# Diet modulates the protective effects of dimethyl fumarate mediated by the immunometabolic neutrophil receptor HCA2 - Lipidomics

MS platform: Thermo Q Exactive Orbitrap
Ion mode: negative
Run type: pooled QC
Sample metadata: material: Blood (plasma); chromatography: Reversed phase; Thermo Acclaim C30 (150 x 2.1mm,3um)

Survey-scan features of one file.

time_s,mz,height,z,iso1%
953,860.851,6.0e4,-,-
953,952.590,5.1e4,-,-
953,806.878,4.6e4,-,-
953,1146.548,4.5e4,-,-
953,605.890,4.2e4,-,-
953,782.834,4.2e4,-,-
955,752.604,2.5e5,1,47
955,802.515,1.6e5,1,39
955,800.517,1.3e5,-,-
955,790.600,1.2e5,-,-
955,766.555,1.0e5,1,48
955,942.585,8.7e4,-,-
955,698.632,7.5e4,-,-
955,798.599,6.4e4,-,-
955,1011.579,4.9e4,-,-
957,796.669,3.2e5,-,-
957,1525.553,1.9e5,-,-
957,946.693,1.7e5,1,46
957,932.795,1.4e5,1,79
957,804.578,1.2e5,-,-
957,817.680,8.3e4,-,-
957,669.581,7.7e4,-,-
957,907.686,7.3e4,-,-
957,1013.679,7.0e4,1,83
957,848.581,5.5e4,-,-
957,1529.540,4.8e4,-,-
957,1516.531,4.4e4,-,-
957,1149.650,3.8e4,-,-
960,1185.616,8.5e5,1,60
960,877.704,6.6e5,1,59
960,958.684,3.9e5,1,48
960,1646.355,3.2e5,1,114
960,780.594,3.0e5,1,46
960,1457.565,2.9e5,1,59
960,606.585,2.8e5,1,43
960,1782.328,2.5e5,1,116
960,880.668,2.5e5,1,58
960,830.674,2.5e5,-,-
960,1850.314,2.2e5,1,111
960,1199.632,2.0e5,1,53
960,1175.587,2.0e5,1,55
960,1918.302,1.9e5,1,100
960,862.669,1.8e5,1,45
960,1243.575,1.7e5,1,60
960,1267.619,1.6e5,1,68
960,794.608,1.6e5,1,58
960,1335.608,1.5e5,1,60
960,928.684,1.5e5,-,-
960,945.690,1.5e5,-,-
960,784.669,1.4e5,-,-
960,1026.672,1.3e5,-,-
960,1066.628,1.3e5,1,56
960,998.644,1.2e5,1,48
960,1403.595,1.2e5,1,61
960,1471.584,1.2e5,1,51
960,996.672,1.1e5,-,-
960,1221.823,1.1e5,1,55
960,1127.586,1.0e5,1,58
960,1447.536,9.9e4,1,74
960,1338.578,8.8e4,1,50
960,1331.545,8.6e4,1,48
960,2190.247,8.0e4,1,119
960,1406.566,8.0e4,1,52
960,1094.661,7.2e4,-,-
960,2259.237,6.9e4,-,-
960,889.707,6.3e4,-,-
960,1111.608,6.3e4,-,-
960,786.601,6.2e4,-,-
960,1864.328,6.1e4,-,-
960,975.637,5.4e4,-,-
960,1607.556,5.1e4,1,72
960,1247.584,5.1e4,-,-
960,1281.632,5.0e4,-,-
960,1977.264,5.0e4,-,-
960,1325.579,4.7e4,-,-
960,997.627,4.7e4,-,-
960,1461.548,4.6e4,-,-
960,1474.555,4.6e4,1,93
960,938.690,4.3e4,-,-
960,1840.289,4.2e4,-,-
960,2000.293,4.2e4,1,110
960,2136.271,4.2e4,-,-
960,2044.242,4.2e4,-,-
960,1162.653,3.9e4,-,-
960,1065.616,3.8e4,-,-
963,1253.602,6.8e5,1,60
963,1321.590,4.8e5,1,65
963,652.590,3.9e5,1,48
963,1389.577,3.3e5,1,63
963,868.690,2.8e5,1,61
963,903.638,2.6e5,1,55
963,971.625,2.6e5,1,52
963,1714.339,2.6e5,1,107
963,1039.613,2.4e5,1,50
963,1063.656,2.2e5,1,53
963,1107.600,2.1e5,1,55
963,896.677,2.0e5,1,53
963,1131.643,2.0e5,1,59
963,836.654,1.8e5,1,77
963,1986.286,1.7e5,1,101
963,991.610,1.6e5,1,46
963,845.594,1.5e5,1,52
963,728.562,1.4e5,-,-
963,845.763,1.4e5,1,55
963,2054.276,1.3e5,1,117
963,930.656,1.3e5,1,49
963,1311.560,1.3e5,1,59
963,744.557,1.2e5,-,-
963,1202.604,1.2e5,1,46
963,1379.548,1.2e5,1,65
963,2122.264,9.8e4,1,124
963,1593.541,9.5e4,1,85
963,1059.597,9.1e4,1,70
963,1270.589,9.0e4,1,60
963,642.562,8.8e4,-,-
963,1195.568,8.6e4,1,82
963,1263.556,7.9e4,1,67
963,898.590,7.8e4,-,-
963,936.676,7.0e4,-,-
963,796.625,6.3e4,-,-
963,1005.624,5.8e4,-,-
963,1043.623,5.7e4,-,-
963,1179.600,5.7e4,-,-
963,1393.566,4.8e4,-,-
963,1093.665,4.4e4,-,-
963,1383.555,4.0e4,-,-
963,708.617,3.9e4,-,-
963,1126.584,3.6e4,-,-
963,1542.540,3.5e4,-,-
965,866.631,2.4e5,1,51
965,1134.617,1.1e5,1,54
965,1526.557,1.1e5,1,50
965,1539.569,7.1e4,1,64
965,694.637,5.4e4,-,-
965,853.644,4.9e4,-,-
965,1517.523,4.9e4,-,-
965,1399.532,4.3e4,-,-
967,682.638,2.6e5,1,46
967,728.645,2.0e5,1,56
967,718.614,8.4e4,-,-
967,1515.524,6.6e4,-,-
967,1661.533,5.6e4,1,74
967,541.464,5.1e4,-,-
968,668.623,1.4e5,1,49
968,858.638,8.6e4,-,-
968,714.627,5.6e4,-,-
968,1583.507,3.9e4,1,82
968,876.694,3.9e4,-,-
968,948.707,3.8e4,-,-
970,920.677,1.2e5,1,62
970,1180.798,5.3e4,-,-
970,757.626,4.5e4,-,-
970,531.444,3.6e4,-,-
971,876.615,3.2e5,1,49
971,1080.576,1.0e5,1,69
971,512.801,7.8e4,-,-
971,1148.566,7.0e4,1,68
971,1216.550,4.8e4,1,95
973,944.603,1.7e5,1,67
973,886.703,1.6e5,1,52
973,1012.590,1.3e5,1,67
973,770.610,9.3e4,-,-
973,924.619,9.0e4,-,-
973,926.615,8.8e4,-,-
973,730.579,8.3e4,-,-
973,964.585,7.8e4,1,39
973,958.577,7.3e4,-,-
973,1284.537,3.8e4,1,83
975,828.698,8.6e5,1,53
975,859.663,7.9e5,1,56
975,782.611,5.4e5,1,41
975,978.652,3.9e5,1,56
975,678.608,2.6e5,1,55
975,856.692,2.0e5,-,-
975,632.601,1.8e5,-,-
975,924.676,1.3e5,-,-
975,850.598,1.2e5,1,49
975,1090.854,1.2e5,1,66
975,1010.679,1.2e5,1,54
975,1046.640,1.2e5,1,69
975,900.611,1.1e5,1,46
975,960.565,1.0e5,-,-
975,894.664,9.3e4,1,49
975,1114.628,7.9e4,-,-
975,695.598,7.6e4,-,-
975,918.588,6.9e4,1,50
975,968.600,6.8e4,1,57
975,896.598,6.6e4,-,-
975,668.579,6.4e4,-,-
975,956.653,6.0e4,-,-
975,1036.586,5.9e4,1,53
975,1104.572,5.0e4,-,-
975,986.574,5.0e4,1,57
975,956.712,4.8e4,-,-
975,634.618,4.7e4,-,-
975,992.665,4.2e4,-,-
975,941.594,3.9e4,-,-
975,344.999,3.4e4,-,-
978,756.595,8.2e5,1,44
978,942.691,3.4e5,1,55
978,864.675,2.7e5,1,52
978,693.550,1.3e5,1,52
978,892.695,7.5e4,-,-
978,892.570,7.3e4,1,48
978,1056.745,6.0e4,1,79
978,1028.547,5.3e4,-,-
978,352.855,4.6e4,-,-
978,1078.668,4.5e4,-,-
978,1164.523,3.6e4,-,-
980,588.900,4.2e5,1,12
980,520.912,3.8e5,-,-
980,656.888,3.0e5,1,11
980,724.876,2.3e5,1,12
980,602.916,1.9e5,-,-
980,792.864,1.6e5,-,-
980,824.583,1.6e5,1,51
980,452.924,1.4e5,-,-
980,670.904,1.3e5,-,-
980,738.891,1.2e5,-,-
980,578.871,1.2e5,-,-
980,646.859,1.2e5,-,-
980,860.852,1.1e5,-,-
980,510.883,9.8e4,-,-
980,806.879,9.5e4,-,-
980,928.840,7.7e4,-,-
980,384.936,7.2e4,-,-
980,874.867,7.0e4,-,-
980,378.155,6.6e4,-,-
980,598.856,6.2e4,-,-
980,942.854,5.9e4,-,-
980,996.825,5.8e4,-,-
980,605.891,5.7e4,-,-
980,466.940,5.3e4,-,-
980,850.823,4.6e4,-,-
980,673.878,4.4e4,-,-
980,592.887,4.3e4,-,-
980,1064.813,4.3e4,-,-
980,918.811,4.3e4,-,-
980,728.862,4.1e4,-,-
980,537.902,4.1e4,-,-
980,1010.843,4.0e4,-,-
980,698.876,4.0e4,-,-
980,580.869,3.9e4,-,-
980,660.875,3.7e4,-,-
980,616.931,3.5e4,-,-
980,986.800,3.5e4,-,-
980,716.845,3.5e4,-,-
980,816.835,3.5e4,-,-
980,864.839,3.3e4,-,-
980,530.868,3.3e4,-,-
983,922.695,2.9e5,1,60
983,820.649,1.3e5,1,48
983,714.847,1.0e5,-,-
983,1510.943,8.4e4,1,86
983,782.836,7.4e4,-,-
983,990.682,5.3e4,1,65
983,666.843,4.8e4,-,-
983,429.152,4.4e4,-,-
983,648.857,4.3e4,-,-
983,852.615,4.3e4,-,-
983,630.888,4.3e4,-,-
983,940.686,4.2e4,-,-
983,796.851,3.9e4,-,-
983,1000.744,3.6e4,-,-
983,1058.671,3.4e4,-,-
983,1143.649,3.3e4,-,-
983,633.115,3.3e4,-,-
986,652.629,2.5e5,-,-
986,785.629,7.7e4,1,69
986,791.584,7.1e4,-,-
986,778.581,4.0e4,-,-
986,996.748,3.7e4,-,-
988,806.610,7.8e5,1,52
988,723.598,1.8e5,1,55
988,874.599,1.7e5,1,58
988,1018.746,1.5e5,1,53
988,848.665,9.1e4,-,-
988,942.588,8.3e4,1,60
988,1010.575,7.3e4,1,70
988,1078.563,6.2e4,-,-
988,654.607,5.1e4,-,-
988,714.459,3.9e4,-,-
988,1146.549,3.7e4,-,-
988,982.731,3.5e4,-,-
988,704.430,3.5e4,-,-
991,732.594,2.3e5,1,45
991,902.629,1.1e5,-,-
991,724.648,9.7e4,1,43
991,678.643,8.4e4,1,50
991,972.740,7.2e4,-,-
991,800.583,5.8e4,-,-
991,1055.735,4.0e4,-,-
991,608.600,3.9e4,-,-
991,514.802,3.8e4,-,-
991,924.705,3.5e4,-,-
991,521.915,3.5e4,-,-
992,791.539,5.2e5,1,47
992,781.510,4.1e5,1,52
992,810.519,4.0e5,1,48
992,808.522,3.6e5,1,52
992,774.560,2.4e5,1,52
992,736.648,2.1e5,1,47
992,706.637,2.1e5,1,45
992,940.800,1.9e5,1,72
992,774.528,1.6e5,1,39
992,1163.754,1.2e5,1,77
992,1331.218,9.2e4,1,109
992,953.698,9.1e4,1,50
992,771.481,8.2e4,1,51
992,728.539,6.3e4,-,-
992,390.375,6.1e4,-,-
992,769.649,6.1e4,-,-
992,970.617,5.4e4,-,-
992,805.550,4.6e4,-,-
992,1122.772,4.5e4,-,-
992,1185.736,3.9e4,1,99
992,680.860,3.8e4,-,-
992,734.831,3.7e4,-,-
992,850.564,3.6e4,-,-
992,1021.686,3.6e4,-,-
994,826.680,5.8e5,1,47
994,826.597,5.3e5,1,54
994,872.680,4.7e5,1,47
994,885.710,3.6e5,1,54
994,894.585,2.8e5,1,49
994,847.694,2.6e5,1,61
994,962.572,2.1e5,1,58
994,1030.560,1.8e5,1,47
994,940.672,1.4e5,-,-
994,1098.548,1.4e5,1,52
994,1166.535,1.2e5,-,-
994,729.546,1.0e5,1,43
994,1234.521,6.1e4,-,-
994,1302.510,5.8e4,1,64
994,1008.662,5.0e4,-,-
994,497.140,3.9e4,-,-
994,1370.497,3.8e4,-,-
994,1089.672,3.7e4,-,-
996,900.671,1.5e5,1,66
996,612.871,4.4e4,-,-
999,688.603,7.0e5,1,52
999,896.677,5.1e5,1,56
999,715.622,3.4e5,-,-
999,1032.742,6.2e4,1,70
999,833.615,6.1e4,-,-
1002,765.522,5.3e5,-,-
1002,734.592,4.0e5,1,37
1002,755.494,3.3e5,-,-
1002,782.608,3.2e5,1,45
1002,784.501,2.4e5,1,33
1002,914.690,2.3e5,1,64
1002,876.612,1.9e5,1,77
1002,750.540,1.9e5,1,46
1002,766.620,1.7e5,-,-
1002,882.706,1.4e5,-,-
1002,962.688,1.1e5,-,-
1002,944.598,1.0e5,-,-
1002,1608.557,9.9e4,-,-
1002,712.644,7.1e4,-,-
1002,1565.965,5.9e4,-,-
1002,1529.537,5.7e4,-,-
1002,1421.582,5.5e4,-,-
1005,1878.343,7.1e5,1,101
1005,941.697,5.0e5,1,60
1005,874.713,4.4e5,-,-
1005,985.639,4.2e5,1,61
1005,850.667,4.1e5,1,73
1005,876.681,4.0e5,1,44
1005,914.782,3.7e5,-,-
1005,1121.612,3.7e5,1,49
1005,1053.627,3.7e5,1,68
1005,1145.659,3.4e5,1,69
1005,2082.305,3.2e5,1,129
1005,1471.580,3.0e5,1,72
1005,2150.289,2.7e5,1,118
1005,710.632,2.7e5,-,-
1005,1012.658,2.3e5,1,47
1005,293.176,2.1e5,-,-
1005,1080.643,2.1e5,1,54
1005,748.543,2.0e5,-,-
1005,1539.568,2.0e5,-,-
1005,1141.598,2.0e5,1,64
1005,862.657,1.8e5,1,45
1005,1325.574,1.6e5,1,53
1005,1216.618,1.6e5,1,44
1005,1417.610,1.5e5,1,79
1005,903.722,1.5e5,1,58
1005,2829.997,1.5e5,1,99
1005,2004.285,1.3e5,1,84
1005,2286.259,1.3e5,1,101
1005,2096.311,1.2e5,1,96
1005,680.620,1.2e5,-,-
1005,2074.280,1.1e5,-,-
1005,989.649,1.1e5,-,-
1005,1800.326,1.1e5,1,87
1005,2031.314,1.1e5,-,-
1005,959.614,1.1e5,-,-
1005,2142.260,1.0e5,1,65
1005,1345.557,1.0e5,1,81
1005,1936.301,9.8e4,1,138
